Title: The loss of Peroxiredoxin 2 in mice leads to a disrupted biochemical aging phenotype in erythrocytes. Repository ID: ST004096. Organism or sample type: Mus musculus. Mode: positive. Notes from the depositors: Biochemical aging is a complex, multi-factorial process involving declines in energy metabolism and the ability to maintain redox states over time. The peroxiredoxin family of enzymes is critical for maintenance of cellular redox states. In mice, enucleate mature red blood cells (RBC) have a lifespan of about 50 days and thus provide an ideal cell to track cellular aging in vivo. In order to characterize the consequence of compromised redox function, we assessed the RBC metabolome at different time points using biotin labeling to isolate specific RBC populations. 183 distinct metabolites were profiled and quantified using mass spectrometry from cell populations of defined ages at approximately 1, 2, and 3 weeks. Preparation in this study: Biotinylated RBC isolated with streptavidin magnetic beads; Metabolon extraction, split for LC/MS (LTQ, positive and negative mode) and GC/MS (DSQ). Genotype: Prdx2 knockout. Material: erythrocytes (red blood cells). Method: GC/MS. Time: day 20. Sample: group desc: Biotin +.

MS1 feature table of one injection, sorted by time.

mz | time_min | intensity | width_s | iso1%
136.0 | 4.08 | 1.3e5 | 1 | -
119.1 | 4.08 | 1.1e5 | 2 | -
220.3 | 4.08 | 1.1e5 | 1 | -
104.4 | 4.08 | 1.0e5 | 2 | -
121.1 | 4.08 | 9.9e4 | 2 | -
66.0 | 4.08 | 9.9e4 | 1 | -
57.1 | 4.08 | 9.6e4 | 1 | -
169.1 | 4.08 | 9.5e4 | 1 | -
55.2 | 4.08 | 8.3e4 | 1 | -
134.1 | 4.08 | 8.1e4 | 1 | -
157.1 | 4.08 | 7.9e4 | 2 | -
196.1 | 4.08 | 7.9e4 | 1 | -
105.1 | 4.08 | 7.8e4 | 1 | -
81.1 | 4.08 | 7.1e4 | 1 | -
250.2 | 4.08 | 7.0e4 | 2 | -
143.1 | 4.08 | 6.7e4 | 2 | -
123.1 | 4.08 | 6.4e4 | 1 | -
122.1 | 4.08 | 6.1e4 | 2 | -
63.0 | 4.08 | 6.0e4 | 1 | -
135.0 | 4.08 | 2.6e5 | 1 | -
115.1 | 4.08 | 2.1e5 | 2 | -
117.3 | 4.08 | 1.6e5 | 1 | -
99.0 | 4.08 | 1.4e5 | 1 | -
103.0 | 4.08 | 1.4e5 | 1 | -
70.1 | 4.08 | 1.3e5 | 2 | -
160.2 | 4.08 | 1.1e5 | 1 | -
86.1 | 4.08 | 8.5e4 | 3 | -
195.3 | 4.08 | 6.7e4 | 1 | -
190.1 | 4.08 | 6.6e4 | 2 | -
85.1 | 4.08 | 6.3e4 | 2 | -
172.1 | 4.08 | 6.2e4 | 1 | -
191.1 | 4.08 | 1.9e5 | 3 | -
206.1 | 4.08 | 9.1e4 | 4 | -
120.9 | 4.08 | 7.9e4 | 2 | -
84.1 | 4.08 | 6.6e4 | 4 | -
194.0 | 4.09 | 5.8e4 | 3 | -
125.1 | 4.11 | 2.1e5 | 1 | 16
55.1 | 4.11 | 8.9e4 | 3 | -
110.3 | 4.11 | 8.9e4 | 1 | -
58.0 | 4.11 | 6.6e4 | 1 | -
68.1 | 4.11 | 6.2e4 | 4 | -
56.1 | 4.11 | 1.4e5 | 1 | -
71.0 | 4.11 | 6.1e4 | 2 | -
96.2 | 4.12 | 8.2e4 | 2 | -
131.2 | 4.12 | 8.0e4 | 1 | -
145.9 | 4.12 | 7.8e4 | 2 | -
193.0 | 4.12 | 6.9e4 | 1 | -
59.1 | 4.13 | 1.0e5 | 3 | -
115.1 | 4.13 | 6.3e4 | 2 | -
170.0 | 4.13 | 8.6e4 | 6 | -
281.2 | 4.14 | 1.7e5 | 3 | -
78.1 | 4.14 | 7.6e4 | 3 | -
190.1 | 4.14 | 8.3e4 | 2 | -
283.1 | 4.14 | 7.4e4 | 1 | -
189.0 | 4.14 | 5.9e4 | 3 | -
209.1 | 4.15 | 1.8e5 | 2 | -
295.2 | 4.15 | 1.5e5 | 1 | -
206.2 | 4.15 | 1.4e5 | 1 | -
119.1 | 4.15 | 6.1e4 | 1 | -
120.2 | 4.18 | 8.2e4 | 3 | -
66.1 | 4.18 | 6.8e4 | 3 | -
281.3 | 4.18 | 9.5e4 | 2 | -
318.1 | 4.19 | 1.4e5 | 1 | -
319.1 | 4.19 | 7.5e4 | 1 | -
117.0 | 4.19 | 7.2e4 | 1 | -
191.8 | 4.19 | 1.5e5 | 2 | -
225.3 | 4.19 | 9.7e4 | 1 | -
221.2 | 4.19 | 7.2e4 | 1 | -
96.1 | 4.19 | 6.6e4 | 1 | -
63.1 | 4.19 | 6.3e4 | 1 | -
193.2 | 4.20 | 1.1e5 | 2 | -
85.3 | 4.21 | 2.0e5 | 1 | -
115.1 | 4.21 | 1.6e5 | 2 | -
58.2 | 4.21 | 1.2e5 | 3 | -
84.2 | 4.21 | 8.7e4 | 2 | -
174.2 | 4.21 | 8.2e4 | 1 | -
143.8 | 4.21 | 7.7e4 | 1 | -
57.2 | 4.22 | 9.7e4 | 1 | -
114.7 | 4.22 | 6.3e4 | 1 | -
71.0 | 4.22 | 1.0e5 | 2 | -
145.8 | 4.22 | 9.7e4 | 2 | -
130.1 | 4.22 | 6.7e4 | 2 | -
76.1 | 4.22 | 1.3e5 | 6 | -
71.3 | 4.22 | 9.0e4 | 3 | -
187.6 | 4.23 | 1.0e5 | 2 | -
172.2 | 4.23 | 7.8e4 | 1 | -
170.0 | 4.23 | 6.7e4 | 7 | -
120.0 | 4.23 | 7.8e4 | 3 | -
117.0 | 4.24 | 8.3e4 | 1 | -
131.1 | 4.24 | 1.0e5 | 3 | -
103.0 | 4.25 | 5.8e4 | 2 | -
206.3 | 4.26 | 7.2e4 | 2 | -
282.1 | 4.26 | 6.7e4 | 1 | -
170.3 | 4.26 | 8.5e4 | 3 | -
96.2 | 4.26 | 7.5e4 | 2 | -
86.3 | 4.27 | 7.3e4 | 2 | -
281.1 | 4.28 | 2.0e5 | 2 | 23
205.7 | 4.29 | 7.9e4 | 2 | -
267.1 | 4.29 | 5.8e4 | 1 | -
146.3 | 4.29 | 1.2e5 | 1 | -
84.1 | 4.29 | 8.1e4 | 2 | -
57.1 | 4.30 | 1.9e5 | 1 | -
116.0 | 4.30 | 9.9e4 | 1 | -
133.1 | 4.30 | 8.4e4 | 2 | -
170.3 | 4.30 | 6.6e4 | 3 | -
71.6 | 4.31 | 1.0e5 | 2 | -
295.2 | 4.31 | 7.6e4 | 2 | -
204.8 | 4.31 | 6.2e4 | 2 | -
206.2 | 4.32 | 1.5e5 | 2 | -
96.1 | 4.32 | 8.0e4 | 3 | -
63.1 | 4.32 | 6.5e4 | 1 | -
98.2 | 4.32 | 6.4e4 | 1 | -
173.3 | 4.33 | 2.6e5 | 2 | -
188.4 | 4.33 | 1.8e5 | 4 | -
56.1 | 4.33 | 1.7e5 | 2 | -
187.4 | 4.33 | 6.2e4 | 2 | -
172.4 | 4.33 | 6.0e4 | 1 | -
128.7 | 4.34 | 1.4e5 | 2 | -
176.2 | 4.34 | 9.2e4 | 1 | -
69.0 | 4.35 | 1.5e5 | 5 | -
60.1 | 4.35 | 2.2e5 | 1 | -
206.4 | 4.35 | 1.6e5 | 1 | -
151.1 | 4.35 | 1.5e5 | 2 | -
114.3 | 4.35 | 1.5e5 | 2 | -
53.1 | 4.35 | 1.3e5 | 1 | -
94.0 | 4.35 | 9.0e4 | 1 | -
99.0 | 4.35 | 7.2e4 | 2 | -
86.2 | 4.36 | 2.7e5 | 1 | -
52.1 | 4.36 | 2.6e5 | 2 | -
129.1 | 4.36 | 2.6e5 | 1 | -
89.1 | 4.36 | 2.4e5 | 1 | -
103.1 | 4.36 | 1.7e5 | 2 | -
51.2 | 4.36 | 1.6e5 | 1 | -
175.1 | 4.36 | 1.5e5 | 1 | -
105.1 | 4.36 | 1.4e5 | 2 | 12
143.1 | 4.36 | 1.2e5 | 1 | -
113.1 | 4.36 | 1.2e5 | 1 | -
85.1 | 4.36 | 9.5e4 | 1 | -
54.2 | 4.36 | 6.2e4 | 1 | -
186.9 | 4.36 | 5.9e4 | 1 | -
65.2 | 4.36 | 1.5e5 | 1 | -
102.7 | 4.36 | 8.3e4 | 3 | -
104.1 | 4.36 | 6.9e4 | 2 | -
209.1 | 4.37 | 1.1e5 | 2 | -
78.0 | 4.37 | 7.9e4 | 2 | -
170.2 | 4.42 | 7.6e4 | 3 | -
133.0 | 4.42 | 1.3e5 | 1 | 18
103.0 | 4.42 | 1.3e5 | 1 | -
206.3 | 4.42 | 1.0e5 | 4 | -
220.4 | 4.42 | 8.6e4 | 1 | -
93.0 | 4.43 | 5.8e4 | 1 | -
281.3 | 4.44 | 1.1e5 | 2 | -
272.1 | 4.46 | 1.5e5 | 1 | -
149.1 | 4.46 | 1.5e5 | 1 | 13
102.1 | 4.46 | 1.2e5 | 1 | -
70.1 | 4.46 | 9.0e4 | 1 | -
146.1 | 4.46 | 8.5e4 | 3 | -
190.1 | 4.46 | 8.2e4 | 2 | -
267.1 | 4.46 | 7.9e4 | 1 | -
189.2 | 4.46 | 7.8e4 | 2 | -
318.1 | 4.46 | 2.1e5 | 1 | 25
59.1 | 4.46 | 1.5e5 | 2 | -
56.1 | 4.46 | 1.5e5 | 1 | -
242.1 | 4.46 | 1.3e5 | 1 | 26
102.5 | 4.46 | 1.2e5 | 2 | -
100.0 | 4.46 | 1.1e5 | 2 | -
187.4 | 4.46 | 8.4e4 | 2 | -
144.2 | 4.46 | 6.6e4 | 1 | -
218.2 | 4.46 | 6.6e4 | 1 | -
101.2 | 4.46 | 6.6e4 | 1 | -
148.1 | 4.47 | 1.9e5 | 2 | -
68.7 | 4.47 | 8.9e4 | 1 | -
58.1 | 4.47 | 8.2e4 | 2 | -
69.3 | 4.47 | 7.6e4 | 2 | -
177.2 | 4.47 | 7.0e4 | 2 | -
226.2 | 4.47 | 1.2e5 | 2 | -
221.0 | 4.47 | 9.5e4 | 3 | 17
169.9 | 4.47 | 6.1e4 | 2 | -
120.0 | 4.48 | 1.3e5 | 2 | -
86.1 | 4.48 | 6.3e4 | 2 | -
120.2 | 4.49 | 8.1e4 | 2 | -
132.3 | 4.49 | 8.6e4 | 3 | -
118.1 | 4.50 | 1.4e5 | 1 | -
102.1 | 4.50 | 1.3e5 | 1 | -
95.6 | 4.50 | 6.0e4 | 2 | -
57.1 | 4.50 | 7.1e4 | 2 | -
280.7 | 4.50 | 6.6e4 | 2 | -
131.8 | 4.50 | 7.3e4 | 1 | -
282.2 | 4.51 | 6.2e4 | 1 | -
93.1 | 4.51 | 5.9e4 | 1 | -
76.3 | 4.52 | 1.9e5 | 1 | -
280.9 | 4.55 | 1.2e5 | 1 | -
146.4 | 4.55 | 1.3e5 | 3 | -
96.0 | 4.55 | 8.9e4 | 1 | -
68.5 | 4.55 | 6.6e4 | 1 | -
206.3 | 4.56 | 8.3e4 | 2 | -
209.1 | 4.56 | 1.1e5 | 6 | -
96.4 | 4.57 | 6.5e4 | 3 | -
71.3 | 4.57 | 6.9e4 | 5 | -
116.0 | 4.58 | 7.5e4 | 1 | -
100.1 | 4.59 | 9.7e4 | 2 | -
132.7 | 4.59 | 8.1e4 | 2 | -
86.2 | 4.59 | 5.8e4 | 2 | -
190.5 | 4.60 | 7.4e4 | 3 | -
282.2 | 4.60 | 6.4e4 | 4 | -
148.1 | 4.60 | 1.9e5 | 2 | -
66.0 | 4.62 | 6.3e4 | 2 | -
130.4 | 4.64 | 6.4e4 | 2 | -
133.0 | 4.64 | 9.0e4 | 2 | -
190.0 | 4.64 | 8.2e4 | 1 | -
131.0 | 4.64 | 7.6e4 | 3 | -
187.9 | 4.64 | 1.2e5 | 2 | -
163.1 | 4.64 | 7.7e4 | 1 | -
189.1 | 4.64 | 6.9e4 | 2 | -
205.8 | 4.66 | 6.7e4 | 3 | -
267.1 | 4.66 | 7.9e4 | 2 | -
61.1 | 4.69 | 7.7e4 | 1 | -
189.1 | 4.69 | 2.2e5 | 1 | -
101.0 | 4.69 | 1.8e5 | 1 | -
71.1 | 4.69 | 1.5e5 | 1 | -
141.6 | 4.69 | 1.4e5 | 1 | -
55.3 | 4.69 | 1.3e5 | 2 | -
57.2 | 4.69 | 1.2e5 | 1 | -
187.4 | 4.69 | 1.1e5 | 1 | -
133.0 | 4.69 | 1.0e5 | 3 | -
116.0 | 4.69 | 9.8e4 | 2 | -
204.3 | 4.69 | 8.0e4 | 1 | -
202.6 | 4.69 | 6.4e4 | 1 | -
98.2 | 4.69 | 5.9e4 | 2 | -
88.0 | 4.69 | 7.1e4 | 1 | -
267.2 | 4.70 | 7.9e4 | 1 | -
112.4 | 4.72 | 8.5e4 | 2 | -
98.1 | 4.72 | 6.0e4 | 2 | -
190.6 | 4.72 | 5.9e4 | 2 | -
63.1 | 4.72 | 2.7e5 | 1 | -
192.1 | 4.72 | 2.5e5 | 3 | -
270.3 | 4.72 | 2.1e5 | 1 | -
99.1 | 4.72 | 2.0e5 | 1 | -
149.1 | 4.72 | 1.8e5 | 2 | -
126.2 | 4.72 | 1.5e5 | 2 | -
269.2 | 4.72 | 1.4e5 | 1 | -
104.1 | 4.72 | 1.4e5 | 1 | -
107.0 | 4.72 | 1.3e5 | 1 | -
81.0 | 4.72 | 1.3e5 | 2 | -
53.1 | 4.72 | 1.2e5 | 2 | -
119.1 | 4.72 | 1.1e5 | 2 | -
50.4 | 4.72 | 1.1e5 | 1 | -
209.1 | 4.72 | 9.9e4 | 2 | -
62.2 | 4.72 | 9.5e4 | 1 | -
64.1 | 4.72 | 8.8e4 | 1 | -
169.1 | 4.72 | 8.7e4 | 1 | -
195.3 | 4.72 | 8.6e4 | 2 | -
150.2 | 4.72 | 7.5e4 | 1 | -
241.2 | 4.72 | 6.9e4 | 2 | -
135.1 | 4.72 | 5.9e4 | 2 | -
83.0 | 4.73 | 2.3e5 | 2 | -
68.3 | 4.73 | 2.0e5 | 1 | -
131.1 | 4.73 | 2.0e5 | 1 | -
208.2 | 4.73 | 1.6e5 | 3 | -
100.1 | 4.73 | 1.4e5 | 3 | -
97.2 | 4.73 | 9.8e4 | 2 | -
60.1 | 4.73 | 9.1e4 | 1 | -
61.0 | 4.73 | 8.2e4 | 2 | -
91.1 | 4.73 | 6.5e4 | 2 | -
282.1 | 4.73 | 6.5e4 | 1 | -
90.2 | 4.74 | 5.9e4 | 2 | -
146.4 | 4.74 | 1.7e5 | 2 | -
267.1 | 4.74 | 8.7e4 | 2 | -
190.1 | 4.74 | 2.6e5 | 1 | -
145.8 | 4.74 | 1.5e5 | 3 | -
103.1 | 4.74 | 1.3e5 | 1 | -
132.5 | 4.74 | 1.1e5 | 2 | -
218.2 | 4.74 | 8.5e4 | 1 | -
189.2 | 4.74 | 8.0e4 | 2 | -
94.0 | 4.75 | 1.8e5 | 2 | -
114.1 | 4.75 | 1.6e5 | 2 | -
133.1 | 4.75 | 1.5e5 | 2 | -
66.1 | 4.75 | 1.0e5 | 3 | -
93.2 | 4.75 | 6.1e4 | 2 | -
55.6 | 4.76 | 6.1e4 | 1 | -
102.1 | 4.77 | 8.8e4 | 2 | -
96.1 | 4.77 | 2.2e5 | 1 | -
68.1 | 4.77 | 2.0e5 | 1 | -
67.1 | 4.77 | 6.1e4 | 2 | -
283.2 | 4.78 | 6.5e4 | 1 | -
77.6 | 4.78 | 6.6e4 | 2 | -
55.1 | 4.79 | 6.7e4 | 2 | -
146.0 | 4.79 | 6.3e4 | 3 | -
99.8 | 4.80 | 8.6e4 | 2 | -
119.1 | 4.80 | 6.0e4 | 2 | -
190.5 | 4.81 | 6.5e4 | 2 | -
282.2 | 4.83 | 7.1e4 | 2 | -
86.1 | 4.84 | 7.1e4 | 4 | -
206.2 | 4.84 | 7.7e4 | 3 | -
80.3 | 4.85 | 1.2e5 | 2 | -
60.6 | 4.85 | 7.9e4 | 2 | -
189.2 | 4.85 | 7.7e4 | 2 | -
106.9 | 4.85 | 7.3e4 | 1 | -
133.2 | 4.85 | 7.1e4 | 2 | -
78.0 | 4.85 | 6.6e4 | 2 | -
70.0 | 4.85 | 2.4e5 | 1 | -
61.1 | 4.85 | 2.2e5 | 1 | -
57.0 | 4.85 | 2.0e5 | 2 | -
91.0 | 4.85 | 2.0e5 | 1 | -
89.1 | 4.85 | 1.7e5 | 1 | -
56.1 | 4.85 | 1.2e5 | 2 | -
66.3 | 4.85 | 1.1e5 | 2 | -
79.0 | 4.85 | 1.0e5 | 1 | -
107.1 | 4.85 | 8.2e4 | 2 | -
60.0 | 4.85 | 6.4e4 | 1 | -
58.1 | 4.86 | 1.0e5 | 3 | -
97.2 | 4.86 | 9.0e4 | 2 | -
84.0 | 4.86 | 6.9e4 | 2 | -
53.2 | 4.86 | 6.5e4 | 2 | -
154.2 | 4.86 | 1.7e5 | 1 | -
169.2 | 4.86 | 1.1e5 | 1 | -
100.1 | 4.87 | 1.0e5 | 1 | -
131.1 | 4.87 | 8.9e4 | 3 | -
280.7 | 4.87 | 1.1e5 | 4 | -
144.1 | 4.88 | 1.9e5 | 2 | -
100.9 | 4.88 | 9.3e4 | 3 | -
204.2 | 4.88 | 7.2e4 | 1 | -
203.2 | 4.88 | 2.4e5 | 1 | -
56.1 | 4.88 | 2.0e5 | 1 | -
71.1 | 4.88 | 1.3e5 | 1 | -
116.0 | 4.88 | 9.0e4 | 1 | -
57.2 | 4.88 | 9.0e4 | 3 | -
141.3 | 4.88 | 6.8e4 | 3 | -
87.1 | 4.88 | 6.5e4 | 1 | -
141.9 | 4.89 | 1.3e5 | 1 | -
208.2 | 4.89 | 1.8e5 | 2 | -
267.1 | 4.89 | 1.1e5 | 5 | -
145.8 | 4.90 | 8.5e4 | 2 | -
281.1 | 4.91 | 1.7e5 | 1 | -
66.1 | 4.91 | 1.3e5 | 2 | -
189.1 | 4.91 | 6.1e4 | 1 | -
204.2 | 4.91 | 1.8e5 | 1 | -
176.1 | 4.91 | 1.5e5 | 1 | -
58.0 | 4.91 | 1.0e5 | 3 | -
146.2 | 4.91 | 1.0e5 | 3 | -
225.1 | 4.91 | 8.4e4 | 1 | 14
131.1 | 4.91 | 8.2e4 | 1 | -
68.8 | 4.91 | 7.8e4 | 1 | -
133.1 | 4.92 | 1.3e5 | 1 | -
191.2 | 4.92 | 1.1e5 | 1 | -
120.1 | 4.92 | 8.6e4 | 1 | -
265.3 | 4.94 | 6.0e4 | 2 | -
205.1 | 4.95 | 7.8e4 | 2 | -
119.9 | 4.96 | 6.7e4 | 3 | -
208.9 | 4.96 | 6.5e4 | 2 | -
191.9 | 4.96 | 1.1e5 | 1 | -
99.7 | 4.96 | 6.8e4 | 2 | -
341.1 | 4.96 | 6.2e4 | 2 | 31
70.4 | 4.96 | 5.9e4 | 1 | -
206.1 | 4.97 | 6.5e4 | 3 | -
85.8 | 4.98 | 8.1e4 | 2 | -
149.3 | 4.98 | 7.3e4 | 2 | -
145.8 | 4.99 | 8.0e4 | 2 | -
129.4 | 5.01 | 1.6e5 | 2 | -
117.3 | 5.01 | 7.6e4 | 1 | -
144.2 | 5.01 | 1.5e5 | 1 | -
131.1 | 5.01 | 1.3e5 | 2 | -
56.1 | 5.01 | 1.1e5 | 3 | -
203.2 | 5.01 | 1.0e5 | 1 | -
190.5 | 5.01 | 6.5e4 | 3 | -
189.2 | 5.01 | 1.2e5 | 1 | -
117.0 | 5.01 | 1.1e5 | 1 | -
70.1 | 5.01 | 8.7e4 | 3 | -
145.0 | 5.01 | 6.8e4 | 1 | -
85.7 | 5.02 | 9.3e4 | 2 | -
132.2 | 5.02 | 5.8e4 | 1 | -
205.1 | 5.02 | 8.3e4 | 2 | -
282.2 | 5.02 | 6.1e4 | 2 | -
340.2 | 5.02 | 6.0e4 | 2 | -
354.2 | 5.03 | 2.0e5 | 1 | -
323.0 | 5.03 | 1.5e5 | 1 | -
154.0 | 5.03 | 1.2e5 | 1 | -
339.0 | 5.03 | 9.7e4 | 1 | -
325.1 | 5.03 | 8.9e4 | 1 | -
223.1 | 5.03 | 8.5e4 | 1 | -
71.1 | 5.03 | 8.3e4 | 2 | -
250.1 | 5.03 | 7.5e4 | 1 | -
352.4 | 5.03 | 7.1e4 | 1 | -
266.0 | 5.03 | 2.6e5 | 1 | -
249.1 | 5.03 | 2.3e5 | 1 | -
251.0 | 5.03 | 2.2e5 | 1 | -
193.1 | 5.03 | 1.9e5 | 2 | 18
59.1 | 5.03 | 1.8e5 | 2 | -
191.2 | 5.03 | 1.6e5 | 1 | -
265.1 | 5.03 | 1.5e5 | 1 | -
252.2 | 5.03 | 1.3e5 | 1 | -
236.9 | 5.03 | 5.9e4 | 2 | -
77.1 | 5.04 | 2.3e5 | 2 | -
146.2 | 5.04 | 1.3e5 | 1 | -
206.2 | 5.04 | 7.8e4 | 3 | -
131.1 | 5.05 | 7.3e4 | 1 | -
186.2 | 5.08 | 2.5e5 | 1 | -
59.1 | 5.08 | 1.8e5 | 1 | -
100.1 | 5.08 | 1.2e5 | 1 | -
117.1 | 5.08 | 9.0e4 | 2 | -
